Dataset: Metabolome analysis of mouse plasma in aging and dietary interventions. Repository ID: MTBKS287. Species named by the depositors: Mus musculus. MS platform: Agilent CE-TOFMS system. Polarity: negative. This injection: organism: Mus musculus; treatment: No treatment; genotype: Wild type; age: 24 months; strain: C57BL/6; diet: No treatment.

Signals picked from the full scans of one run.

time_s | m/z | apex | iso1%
1535 | 121.573 | 1.7e3 | -
1535 | 194.984 | 2.2e3 | -
1536 | 60.121 | 8.7e3 | -
1537 | 61.090 | 3.2e3 | -
1537 | 61.573 | 1.7e3 | -
1537 | 60.166 | 6.9e3 | -
1537 | 60.954 | 2.5e3 | -
1538 | 60.872 | 2.6e3 | -
1538 | 106.025 | 1.9e3 | -
1539 | 120.173 | 7.1e3 | -
1539 | 144.995 | 1.9e3 | -
1540 | 59.824 | 9.3e3 | -
1540 | 92.313 | 3.6e3 | -
1540 | 118.958 | 1.7e3 | -
1541 | 92.133 | 1.2e4 | -
1541 | 120.243 | 5.4e3 | -
1541 | 94.016 | 5.0e3 | -
1541 | 60.238 | 5.9e3 | -
1541 | 123.988 | 1.9e3 | -
1541 | 77.023 | 1.7e3 | -
1541 | 121.535 | 1.6e3 | -
1542 | 60.636 | 3.4e3 | -
1542 | 121.561 | 1.7e3 | -
1543 | 61.783 | 1.5e3 | -
1545 | 119.745 | 9.8e3 | -
1545 | 121.374 | 2.0e3 | -
1545 | 118.072 | 2.0e3 | -
1545 | 61.181 | 2.3e3 | -
1545 | 118.711 | 1.6e3 | -
1546 | 61.313 | 2.1e3 | -
1547 | 120.173 | 7.3e3 | -
1547 | 120.281 | 5.3e3 | -
1547 | 60.763 | 3.1e3 | -
1547 | 91.036 | 1.9e3 | -
1548 | 59.923 | 7.9e3 | -
1548 | 120.721 | 3.0e3 | -
1548 | 118.464 | 1.9e3 | -
1548 | 118.514 | 1.8e3 | -
1548 | 61.696 | 1.5e3 | -
1548 | 124.035 | 1.5e3 | -
